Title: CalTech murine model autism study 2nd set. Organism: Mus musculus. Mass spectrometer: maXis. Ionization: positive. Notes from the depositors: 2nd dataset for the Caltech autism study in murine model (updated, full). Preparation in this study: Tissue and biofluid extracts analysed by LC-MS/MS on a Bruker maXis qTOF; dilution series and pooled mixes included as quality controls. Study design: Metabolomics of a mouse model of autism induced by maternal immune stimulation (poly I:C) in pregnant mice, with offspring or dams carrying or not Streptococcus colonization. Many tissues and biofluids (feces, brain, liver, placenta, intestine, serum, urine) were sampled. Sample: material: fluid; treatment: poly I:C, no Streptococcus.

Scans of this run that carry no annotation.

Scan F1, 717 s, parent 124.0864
[115.9675, 96], [124.0864, 9999]

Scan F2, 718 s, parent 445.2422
[80.9355, 655], [80.9493, 574], [83.0197, 574], [109.0957, 683], [140.0704, 1175], [143.0165, 820], [149.0202, 901], [184.8931, 1011], [223.8223, 574], [233.0196, 547], [276.1222, 710], [278.9976, 574], [284.8162, 1011], [332.9012, 820], [343.7729, 655], [399.2309, 1093], [402.8549, 683], [428.9960, 683], [443.2130, 984], [443.2943, 2350], [443.3363, 2978], [445.2378, 9999]

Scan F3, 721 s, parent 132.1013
[86.0945, 4885], [90.9776, 3069], [98.0048, 4885], [106.0157, 9999], [109.0184, 2273], [111.0203, 6816], [112.0169, 2046], [115.9436, 3181], [115.9600, 2727], [120.0249, 3750], [121.9645, 9999], [132.0980, 9770]

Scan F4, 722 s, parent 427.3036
[80.9353, 771], [87.0493, 848], [96.9249, 925], [130.0467, 668], [144.1413, 797], [185.0658, 951], [200.2000, 643], [208.8895, 514], [216.9274, 771], [228.9399, 514], [257.0437, 643], [258.8914, 874], [264.7906, 565], [336.3180, 514], [342.7708, 1028], [386.9804, 1234], [387.2679, 540], [424.4666, 643], [425.1780, 591], [425.2852, 874], [425.4639, 771], [427.3028, 9999]

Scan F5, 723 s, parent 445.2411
[96.9040, 649], [107.9655, 1091], [112.9950, 571], [119.0872, 805], [144.9598, 779], [149.0210, 571], [164.9628, 701], [170.1196, 597], [242.8388, 467], [252.8675, 779], [258.8206, 987], [280.8385, 493], [284.8114, 623], [313.9590, 442], [316.9998, 493], [322.9705, 442], [340.7617, 545], [355.2673, 519], [399.2298, 571], [443.2733, 1169], [443.3314, 2337], [445.2413, 9999]

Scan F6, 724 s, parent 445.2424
[80.9485, 881], [124.9343, 738], [184.8778, 682], [191.0053, 795], [198.8587, 1051], [203.9379, 738], [216.9282, 738], [288.9738, 1250], [341.1968, 966], [353.2525, 909], [360.9855, 738], [364.9095, 1023], [399.0380, 654], [399.1251, 654], [399.2320, 937], [408.8432, 767], [423.0125, 824], [442.9730, 795], [443.2591, 710], [443.3055, 1875], [443.3416, 2329], [445.2381, 9999]

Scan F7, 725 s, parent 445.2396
[80.9508, 950], [162.9940, 426], [175.1306, 291], [184.8894, 678], [206.8988, 465], [226.1300, 407], [247.0941, 562], [259.0669, 330], [264.8765, 485], [277.1730, 310], [282.8123, 349], [302.9861, 291], [311.1850, 310], [335.8259, 446], [397.0211, 349], [399.2349, 1047], [400.7387, 388], [402.7802, 349], [407.8054, 465], [443.3057, 1066], [443.3420, 3276], [445.2407, 9999]

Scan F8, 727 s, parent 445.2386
[80.9488, 1799], [107.9676, 544], [135.0008, 1025], [158.9613, 544], [220.9618, 523], [222.0884, 544], [242.8453, 460], [254.8270, 460], [273.1664, 481], [274.8771, 627], [277.0206, 460], [283.0369, 669], [301.2163, 502], [325.1549, 586], [342.7825, 1004], [362.9669, 586], [399.2248, 1046], [425.1034, 565], [443.2686, 669], [443.3396, 1904], [443.3783, 649], [445.2415, 9999]

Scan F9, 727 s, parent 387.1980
[152.1384, 386], [178.8964, 406], [184.8907, 406], [216.9233, 691], [216.9673, 386], [217.0752, 406], [250.0696, 894], [251.9140, 366], [256.0799, 406], [283.1493, 467], [284.8127, 772], [305.9873, 366], [321.3230, 488], [326.7501, 508], [339.3288, 447], [341.1931, 386], [348.7482, 467], [364.9848, 406], [385.2321, 1605], [385.2600, 2418], [385.2972, 488], [387.1969, 9999]

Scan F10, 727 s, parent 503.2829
[82.9452, 908], [115.9641, 427], [138.0597, 712], [165.9289, 1014], [190.9063, 623], [284.8235, 498], [291.2254, 623], [303.0964, 356], [314.9866, 498], [315.1972, 605], [320.9727, 356], [388.8412, 463], [399.2279, 712], [434.2610, 463], [437.8128, 463], [438.5097, 729], [459.9567, 463], [479.2994, 569], [501.3363, 2029], [501.3996, 392], [501.4754, 392], [503.2843, 9999]

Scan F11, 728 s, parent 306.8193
[80.9483, 9999], [82.9443, 5532], [123.1134, 553], [131.0830, 893], [135.9689, 1106], [138.9020, 2170], [140.9011, 1915], [150.9333, 893], [162.9069, 1064], [175.9849, 936], [190.8947, 893], [193.1217, 681], [213.8999, 851], [220.0322, 1362], [226.2114, 1191], [249.2463, 809], [262.9046, 851], [263.0202, 766], [265.9193, 1234], [269.8684, 936], [305.0999, 1064], [305.1576, 1999]

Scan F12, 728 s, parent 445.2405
[80.9481, 1487], [82.9468, 838], [107.9652, 1540], [128.9592, 838], [138.9066, 702], [184.8915, 594], [184.9877, 865], [244.8332, 676], [248.2811, 946], [275.8765, 594], [329.3168, 649], [341.1935, 702], [342.7629, 702], [357.1900, 1054], [388.2010, 622], [399.2305, 2541], [401.2459, 1108], [407.6879, 622], [440.1444, 649], [443.2963, 1676], [443.3318, 3161], [445.2415, 9999]

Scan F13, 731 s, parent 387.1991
[80.9490, 1363], [83.0872, 682], [106.9509, 833], [117.9807, 682], [156.9542, 808], [173.0870, 555], [179.8920, 606], [190.9025, 555], [203.9035, 757], [210.8242, 783], [218.1015, 555], [222.8387, 606], [228.1211, 732], [246.9827, 581], [258.8052, 530], [335.0593, 555], [342.2152, 657], [353.9030, 657], [379.8163, 732], [381.7688, 581], [385.2639, 2323], [387.1989, 9999]

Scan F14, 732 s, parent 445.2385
[80.9482, 899], [90.9736, 572], [132.9843, 790], [140.0723, 817], [184.8883, 545], [209.0740, 709], [242.8462, 599], [243.7544, 572], [258.9335, 681], [269.8456, 545], [278.8042, 599], [286.9279, 735], [291.3173, 817], [341.1977, 1035], [344.7711, 599], [385.1751, 545], [399.2306, 518], [401.9563, 735], [402.3331, 817], [443.2899, 2834], [443.3371, 2697], [445.2402, 9999]

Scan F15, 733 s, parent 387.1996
[80.9485, 1152], [117.9779, 784], [168.0720, 515], [190.9054, 784], [196.0320, 539], [212.0694, 809], [216.0966, 588], [216.9226, 784], [221.0395, 882], [233.8939, 515], [245.9774, 564], [255.2601, 760], [273.1130, 784], [286.1109, 613], [300.8304, 515], [329.1761, 539], [341.1925, 1568], [342.7496, 539], [354.7696, 735], [362.8748, 809], [385.2555, 8261], [387.1976, 9999]

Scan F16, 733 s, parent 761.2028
[87.0435, 817], [223.0609, 1948], [225.0392, 1863], [267.0032, 1518], [285.0092, 2536], [297.0882, 1060], [299.0642, 4799], [355.0698, 6132], [356.0729, 1318], [357.0630, 960], [359.0223, 1876], [361.0371, 1218], [371.0551, 1389], [371.0968, 9999], [372.1003, 3881], [373.0973, 3767], [429.0971, 1346], [445.1183, 3152], [446.1186, 2250], [757.5027, 1289], [758.0061, 1676], [761.2090, 2420]

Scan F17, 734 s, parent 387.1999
[80.9335, 483], [90.9749, 483], [180.8783, 588], [206.8718, 609], [238.8717, 483], [270.9731, 567], [282.1328, 546], [290.9474, 546], [299.1356, 525], [302.9697, 525], [329.1712, 546], [339.3412, 588], [340.7734, 819], [341.1780, 504], [342.1964, 609], [342.7875, 630], [352.2517, 546], [352.2842, 609], [372.9389, 672], [382.8439, 504], [385.2544, 3215], [387.1978, 9999]

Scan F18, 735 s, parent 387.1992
[80.9447, 668], [83.0217, 668], [105.0195, 438], [107.9648, 397], [126.1362, 522], [162.8781, 397], [181.0491, 438], [184.8911, 417], [192.9678, 459], [216.9204, 459], [231.0814, 417], [241.1044, 814], [242.9957, 355], [295.1835, 522], [299.1307, 417], [341.1960, 1545], [342.8408, 438], [363.8140, 376], [385.0663, 376], [385.2554, 5073], [385.3063, 1315], [387.1973, 9999]

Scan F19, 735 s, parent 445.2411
[80.9477, 839], [107.9648, 381], [168.0577, 396], [206.9499, 442], [209.0805, 457], [226.0560, 457], [242.8552, 518], [285.0977, 442], [303.8212, 488], [305.1689, 305], [334.9439, 320], [341.1909, 320], [349.0604, 335], [399.2334, 610], [401.2244, 335], [402.7295, 412], [426.9170, 335], [427.3664, 457], [439.2589, 549], [443.2818, 793], [443.3304, 2073], [445.2377, 9999]

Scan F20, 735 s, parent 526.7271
[137.0432, 827], [146.9145, 1504], [190.9034, 9999], [191.9029, 1730], [208.1014, 1053], [242.8742, 827], [248.0561, 902], [263.1270, 977], [270.2690, 1015], [282.2680, 1053], [299.1662, 1053], [310.9376, 865], [316.2109, 1128], [329.0031, 1278], [358.0329, 977], [399.8427, 865], [410.7690, 1278], [478.9299, 865], [488.7137, 865], [507.8881, 1578], [507.9324, 1390], [524.3152, 1504]

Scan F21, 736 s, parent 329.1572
[80.9477, 1618], [90.9787, 2905], [161.0182, 1095], [187.8764, 1047], [190.8942, 1095], [202.1410, 1190], [208.8267, 1238], [216.9295, 1428], [217.9060, 1047], [262.8966, 1333], [263.8920, 4284], [272.2386, 1190], [273.0927, 1047], [280.9023, 2905], [281.9050, 1571], [283.1560, 1857], [284.8168, 1380], [287.9006, 1095], [287.9530, 1095], [295.0764, 1190], [327.2849, 1809], [329.1592, 9999]

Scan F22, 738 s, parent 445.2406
[80.9489, 712], [135.0071, 613], [167.0495, 553], [175.0363, 652], [184.8894, 969], [184.9777, 454], [206.9015, 533], [228.8714, 415], [254.9035, 415], [274.9991, 375], [300.1457, 494], [332.8857, 375], [341.1990, 751], [344.9736, 395], [383.2790, 533], [385.1785, 514], [396.7923, 356], [399.2439, 1284], [403.0913, 415], [443.3006, 850], [443.3341, 2885], [445.2383, 9999]

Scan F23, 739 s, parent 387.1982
[125.0176, 713], [135.0018, 618], [153.1565, 855], [168.0805, 522], [181.9642, 380], [190.8990, 380], [217.9198, 522], [218.8456, 618], [244.1483, 665], [260.9418, 499], [283.1545, 428], [284.8098, 475], [304.9637, 499], [314.7993, 404], [322.9849, 428], [329.0505, 546], [346.9948, 1021], [379.9737, 570], [384.9662, 784], [385.2123, 1472], [385.2552, 5532], [387.2000, 9999]

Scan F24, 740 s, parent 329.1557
[90.9644, 1037], [98.9830, 1784], [107.9650, 1245], [112.0159, 1452], [112.9760, 1701], [115.9627, 954], [135.0048, 1452], [153.0218, 1369], [158.9645, 913], [180.9227, 1411], [244.2891, 913], [245.8849, 954], [253.9069, 1452], [262.8990, 2573], [280.0291, 1120], [282.9128, 1660], [283.1611, 1203], [283.8975, 1992], [284.1579, 1079], [284.8145, 913], [284.9130, 996], [329.1555, 9999]

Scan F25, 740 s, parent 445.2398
[80.9473, 559], [90.9746, 405], [107.9666, 1233], [161.0227, 405], [176.9691, 520], [184.8842, 462], [216.9208, 501], [242.2878, 597], [255.0839, 424], [276.9487, 462], [278.7940, 732], [295.1987, 405], [305.8313, 443], [379.8257, 424], [381.9959, 443], [397.0219, 693], [399.2356, 1059], [408.9926, 443], [429.0525, 655], [443.2684, 713], [443.3344, 2235], [445.2402, 9999]

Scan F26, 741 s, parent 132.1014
[86.0981, 9774], [88.0039, 2888], [90.0466, 1444], [97.0077, 3999], [100.0139, 2666], [106.0174, 2888], [107.0095, 2333], [109.0163, 9223], [111.0173, 8442], [112.0201, 3444], [115.9604, 3889], [120.0260, 2221], [121.9634, 3999], [123.9586, 3444], [132.1001, 9999]

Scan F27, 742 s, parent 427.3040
[80.9466, 1134], [90.9755, 995], [107.9650, 695], [144.9835, 579], [151.0954, 532], [187.9964, 509], [196.8619, 532], [200.8629, 671], [216.9861, 625], [224.9685, 579], [247.0998, 625], [254.9892, 486], [256.8193, 486], [326.9818, 509], [327.1957, 602], [342.8175, 764], [369.2314, 602], [397.0231, 879], [424.4406, 1157], [425.2312, 486], [425.2910, 1111], [427.2988, 9999]

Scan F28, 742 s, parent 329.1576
[112.0765, 872], [135.0071, 899], [158.9638, 599], [183.0947, 654], [190.8940, 545], [210.9452, 599], [217.1449, 599], [240.8695, 572], [245.8769, 845], [259.9085, 572], [260.9468, 572], [261.9008, 1662], [263.8898, 817], [265.8604, 709], [270.9560, 709], [281.9033, 735], [283.1478, 1634], [285.1299, 572], [286.9114, 654], [287.9146, 545], [327.2460, 545], [329.1567, 9999]

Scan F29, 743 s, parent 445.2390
[80.9475, 491], [90.9776, 1175], [107.9667, 534], [129.0289, 427], [139.0739, 598], [140.0648, 470], [161.0168, 726], [169.0480, 641], [176.0655, 705], [183.0634, 662], [184.8890, 534], [297.0094, 598], [311.0281, 555], [341.1828, 491], [353.2162, 491], [364.7710, 619], [387.2033, 427], [399.2265, 961], [430.0952, 513], [443.3008, 961], [443.3354, 3056], [445.2394, 9999]

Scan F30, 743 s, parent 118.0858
[94.9429, 992], [118.0858, 9999]

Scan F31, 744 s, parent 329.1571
[82.9436, 523], [118.9652, 479], [158.9543, 457], [159.9729, 632], [160.9783, 523], [162.9104, 1242], [162.9944, 566], [204.8668, 479], [213.8548, 697], [222.8642, 566], [230.8903, 457], [234.8757, 632], [235.8915, 806], [236.9068, 566], [263.8889, 1329], [279.9089, 566], [281.8965, 523], [283.1507, 828], [286.9119, 1002], [292.2795, 523], [327.2153, 588], [329.1559, 9999]

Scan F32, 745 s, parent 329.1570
[80.9507, 470], [90.9764, 1114], [135.0012, 1312], [158.9620, 594], [162.9092, 619], [184.8708, 446], [212.8795, 1262], [225.1039, 594], [230.8887, 1361], [232.8367, 544], [247.8864, 718], [251.9721, 668], [258.8506, 1262], [263.8945, 916], [263.9224, 643], [264.8919, 569], [267.8801, 396], [269.0420, 693], [281.9031, 743], [286.9110, 446], [327.3026, 544], [329.1601, 9999]

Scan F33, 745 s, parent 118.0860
[116.9747, 1396], [117.9599, 1765], [117.9841, 515], [118.0867, 9999]

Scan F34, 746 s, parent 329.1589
[80.9476, 530], [90.9747, 1178], [115.9659, 1041], [158.9611, 432], [188.9075, 530], [190.8989, 550], [225.1056, 432], [227.8886, 471], [231.8738, 432], [235.9054, 432], [245.8705, 648], [260.9074, 413], [262.9076, 432], [263.8894, 1454], [280.9243, 1022], [283.1597, 530], [284.1398, 530], [284.8124, 923], [286.8743, 471], [286.9026, 491], [327.2162, 570], [329.1558, 9999]

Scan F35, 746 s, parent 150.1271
[91.0515, 975], [104.0532, 1150], [123.0858, 906], [133.9198, 418], [150.1259, 9999]

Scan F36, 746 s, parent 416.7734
[80.9482, 9999], [82.9421, 4028], [165.9229, 922], [178.9605, 1019], [184.8970, 1262], [190.9029, 2087], [203.0658, 1554], [208.9098, 1116], [212.9911, 922], [243.8472, 1262], [248.8480, 1844], [254.9622, 1262], [296.9895, 1019], [300.8126, 971], [321.0070, 1213], [331.2076, 1213], [335.9434, 971], [357.2001, 971], [360.9272, 1213], [372.8275, 1213], [376.0308, 971], [415.2300, 2766]

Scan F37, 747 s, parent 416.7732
[78.9552, 1500], [80.9467, 9999], [90.9773, 1409], [153.0116, 1227], [160.9914, 954], [161.0136, 1091], [185.8792, 1409], [186.9980, 1091], [190.9054, 1409], [190.9699, 909], [191.9075, 954], [197.0101, 1273], [248.8631, 1727], [250.8257, 909], [252.9706, 1182], [262.9505, 1136], [298.9476, 954], [312.9253, 1136], [381.9590, 954], [391.9630, 1000], [414.2894, 1682], [415.2279, 2636]

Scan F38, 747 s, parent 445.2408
[80.9486, 763], [82.9410, 482], [90.9739, 964], [120.9866, 502], [133.9764, 442], [143.9562, 582], [162.0155, 442], [197.0955, 562], [202.9884, 482], [216.9019, 622], [237.0155, 522], [242.8213, 562], [243.8330, 562], [264.9738, 442], [276.8794, 542], [283.0941, 422], [343.7790, 763], [398.9289, 602], [399.2226, 1084], [443.2613, 582], [443.3353, 3313], [445.2395, 9999]

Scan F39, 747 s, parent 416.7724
[80.9476, 9999], [82.9453, 1321], [90.9762, 953], [125.0058, 562], [135.0004, 538], [161.0178, 489], [175.0297, 538], [190.9013, 2666], [191.0657, 538], [208.9012, 978], [213.0125, 734], [220.9734, 611], [242.2862, 538], [248.7199, 611], [301.0418, 513], [301.1034, 709], [355.2805, 880], [357.1482, 587], [377.1935, 709], [396.9983, 538], [401.0692, 513], [415.2323, 2323]

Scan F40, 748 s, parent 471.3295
[80.9487, 1239], [134.9986, 436], [138.9037, 349], [162.9025, 366], [178.8794, 419], [184.8865, 1012], [190.9022, 384], [216.9247, 925], [263.9058, 471], [270.8923, 401], [306.9617, 349], [316.1629, 419], [326.0787, 506], [333.8939, 436], [342.7696, 366], [354.9036, 332], [368.9174, 436], [369.7974, 436], [379.8230, 401], [405.9663, 349], [406.2443, 332], [471.3281, 9999]

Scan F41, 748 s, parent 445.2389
[80.9482, 651], [107.9661, 460], [132.9853, 383], [144.9910, 383], [198.9159, 402], [208.9085, 441], [231.0859, 728], [238.9065, 402], [240.8549, 517], [275.8812, 862], [334.9818, 517], [339.9550, 460], [342.7736, 517], [343.7657, 383], [399.2416, 728], [402.7229, 632], [404.9510, 421], [408.3465, 402], [443.2118, 421], [443.2855, 1130], [443.3404, 2490], [445.2414, 9999]

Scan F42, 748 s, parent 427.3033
[82.9420, 409], [90.9744, 702], [119.0875, 457], [142.0779, 621], [159.9866, 359], [190.0057, 278], [190.9044, 686], [205.0054, 310], [253.8684, 310], [256.8318, 310], [256.8714, 457], [258.8145, 343], [310.8073, 294], [339.9015, 327], [378.8568, 376], [378.9252, 409], [388.9505, 409], [424.4521, 833], [425.3496, 310], [425.4579, 850], [425.7412, 490], [427.3028, 9999]

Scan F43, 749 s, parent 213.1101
[104.0301, 619], [130.0866, 2030], [170.0807, 916], [170.1918, 643], [177.1611, 520], [198.0755, 371], [213.1086, 9999]

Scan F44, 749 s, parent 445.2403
[82.9441, 943], [107.9696, 370], [140.0441, 370], [143.0123, 404], [218.9129, 404], [232.1094, 387], [236.9669, 454], [244.8432, 404], [275.0194, 421], [288.8380, 404], [304.9753, 421], [341.1982, 555], [376.0620, 471], [384.3542, 454], [385.1831, 387], [399.2344, 1246], [400.2339, 522], [435.4794, 539], [443.2628, 673], [443.2971, 555], [443.3379, 1835], [445.2396, 9999]

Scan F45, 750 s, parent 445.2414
[107.9648, 562], [135.0002, 402], [162.9048, 402], [162.9968, 683], [173.1166, 482], [177.0126, 482], [208.8910, 562], [218.9252, 1044], [226.9406, 522], [256.8123, 402], [280.9524, 462], [284.8131, 803], [293.0405, 422], [311.1404, 442], [341.1942, 783], [353.2211, 502], [400.2233, 502], [437.3629, 562], [443.2340, 462], [443.2615, 422], [443.3296, 1526], [445.2411, 9999]

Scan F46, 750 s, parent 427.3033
[80.9489, 472], [82.9470, 573], [90.9752, 1366], [101.0714, 438], [112.0363, 421], [128.9547, 337], [132.9922, 405], [140.0728, 573], [161.1312, 523], [172.1717, 472], [190.9013, 759], [218.8494, 405], [235.0047, 438], [258.8197, 371], [258.8930, 405], [293.0996, 421], [300.7861, 455], [415.7850, 624], [425.2504, 337], [425.2851, 557], [425.4613, 573], [427.3047, 9999]

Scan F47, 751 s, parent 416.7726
[80.9476, 9999], [82.9436, 1230], [163.1064, 1136], [164.1470, 599], [182.8624, 536], [184.8953, 1104], [190.9015, 1672], [247.8926, 947], [248.8646, 599], [250.8622, 1009], [252.8747, 883], [257.1203, 694], [270.0850, 536], [272.9691, 599], [298.7939, 662], [301.2320, 883], [346.8311, 788], [355.9869, 820], [376.0337, 662], [378.9706, 599], [414.2797, 757], [415.2337, 3344]

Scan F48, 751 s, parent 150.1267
[80.9353, 1172], [94.9017, 547], [120.0843, 1055], [122.0813, 1055], [150.1248, 9999]

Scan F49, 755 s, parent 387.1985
[80.9472, 1966], [90.9790, 402], [145.1061, 655], [158.0447, 444], [162.9066, 507], [172.9771, 571], [180.9344, 486], [184.8891, 465], [190.8983, 719], [216.9244, 507], [216.9824, 507], [218.9214, 571], [221.0356, 613], [228.0626, 486], [299.1434, 423], [326.0053, 423], [330.0028, 655], [341.1959, 1078], [372.2062, 571], [385.2155, 444], [385.2548, 2514], [387.1965, 9999]

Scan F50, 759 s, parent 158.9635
[90.9759, 9999], [123.1129, 344], [140.1445, 659]

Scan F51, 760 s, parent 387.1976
[80.9350, 495], [90.9721, 614], [106.9636, 633], [201.0535, 356], [208.9061, 574], [216.9149, 317], [260.9426, 356], [284.8078, 713], [299.9566, 337], [302.8134, 515], [313.1516, 475], [321.1405, 396], [342.2010, 396], [342.7775, 337], [343.9832, 376], [344.7565, 416], [348.0096, 554], [385.1216, 574], [385.2136, 455], [385.2558, 6752], [385.3019, 1584], [387.1974, 9999]

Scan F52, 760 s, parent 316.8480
[80.9469, 9999], [82.9467, 2942], [90.9773, 2646], [133.9217, 504], [189.0490, 840], [190.8907, 588], [202.9991, 756], [208.9067, 504], [253.8391, 1050], [257.0995, 546], [271.8766, 924], [315.0771, 756], [315.1590, 714], [315.1820, 756], [315.2102, 1344]

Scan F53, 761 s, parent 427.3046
[90.9765, 1614], [190.8861, 637], [208.8925, 467], [223.8747, 488], [236.9238, 573], [242.8510, 488], [256.8148, 998], [258.9367, 403], [353.7897, 276], [368.7928, 276], [376.7262, 573], [381.0335, 319], [382.7664, 382], [387.1226, 361], [405.8245, 382], [408.9578, 382], [424.4510, 340], [425.1180, 552], [425.2112, 785], [425.2711, 913], [425.3560, 424], [427.3041, 9999]

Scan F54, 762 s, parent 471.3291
[80.9476, 1972], [106.9656, 430], [117.9636, 684], [133.9745, 508], [138.8912, 430], [140.0698, 371], [148.9326, 488], [217.0823, 664], [242.1540, 469], [255.0370, 391], [272.0433, 488], [291.1678, 469], [303.0867, 586], [306.9037, 508], [316.9852, 703], [336.9593, 391], [366.7745, 527], [376.8478, 508], [429.8827, 469], [469.3058, 430], [469.3913, 391], [471.3301, 9999]

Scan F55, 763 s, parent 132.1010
[86.0949, 9999], [88.0037, 2000], [90.9765, 1648], [109.0200, 2588], [111.0217, 9529], [112.0178, 9883], [120.0248, 5766], [121.9669, 8234]

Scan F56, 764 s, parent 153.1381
[96.0468, 716], [110.0798, 872], [112.1094, 498], [124.0902, 841], [133.9268, 529], [133.9626, 685], [153.1393, 9999]

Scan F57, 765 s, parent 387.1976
[80.9475, 1121], [90.9758, 822], [162.9056, 658], [168.0659, 314], [179.0233, 374], [185.8904, 299], [190.9049, 359], [201.1029, 359], [208.8884, 403], [218.9048, 284], [282.8218, 344], [297.3430, 463], [318.9061, 284], [329.1575, 269], [341.1953, 972], [342.2010, 299], [344.9504, 344], [351.1489, 284], [362.9885, 314], [385.1970, 508], [385.2554, 6518], [387.1974, 9999]

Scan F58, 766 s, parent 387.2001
[80.9477, 1555], [107.9637, 463], [115.9641, 407], [137.0560, 537], [158.9547, 518], [190.9026, 444], [206.9205, 407], [216.9208, 926], [226.9530, 574], [301.1601, 389], [302.8228, 555], [316.9073, 352], [320.8125, 611], [331.1341, 722], [339.3391, 407], [341.1915, 908], [342.1819, 482], [342.7732, 833], [349.2735, 444], [360.7647, 518], [385.2629, 1981], [387.1949, 9999]

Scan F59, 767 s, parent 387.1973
[80.9479, 895], [107.9709, 273], [135.0013, 319], [170.0650, 410], [216.9242, 834], [218.8439, 501], [220.8668, 668], [237.1266, 349], [268.7722, 303], [283.1472, 288], [322.9638, 349], [329.1557, 774], [341.1953, 622], [342.1942, 440], [342.7359, 364], [343.9182, 561], [356.2943, 334], [356.8324, 273], [374.2915, 379], [385.2008, 607], [385.2581, 4082], [387.1996, 9999]

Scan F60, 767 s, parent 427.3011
[82.9448, 1302], [90.9763, 997], [122.0845, 499], [132.9890, 748], [134.9987, 499], [140.8982, 499], [226.0605, 443], [226.9608, 886], [242.2849, 526], [244.8429, 665], [256.8209, 582], [258.8243, 637], [300.9426, 554], [336.8653, 914], [339.0997, 582], [341.2052, 471], [367.9919, 609], [381.2631, 526], [381.3032, 637], [384.9400, 443], [424.9551, 886], [427.3006, 9999]

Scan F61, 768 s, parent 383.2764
[80.9463, 1428], [104.9927, 944], [134.9973, 647], [140.0720, 809], [148.9415, 1132], [184.2028, 377], [186.8988, 916], [202.9087, 377], [206.8979, 620], [216.9222, 1537], [225.8194, 970], [244.8514, 566], [250.8787, 404], [256.8228, 485], [265.8715, 458], [339.1519, 593], [341.1940, 674], [349.1917, 674], [358.8914, 539], [381.2478, 674], [381.3422, 647], [383.2767, 9999]

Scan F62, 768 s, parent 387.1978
[80.9485, 1680], [90.9733, 416], [137.0977, 493], [144.0230, 385], [189.0479, 447], [190.9702, 385], [201.0979, 508], [216.9240, 1186], [218.9156, 354], [219.9232, 601], [233.0703, 508], [249.0727, 385], [259.1273, 508], [266.8281, 401], [292.3010, 493], [306.1829, 354], [314.1860, 401], [341.1940, 1680], [361.9912, 401], [385.1345, 416], [385.2577, 3359], [387.1980, 9999]

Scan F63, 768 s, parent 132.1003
[86.0528, 1926], [86.0948, 9999], [97.0109, 5502], [109.0177, 1743], [115.0148, 2293], [120.0245, 2568], [121.0199, 1284], [121.9382, 1743], [121.9602, 5781], [132.1037, 5136]
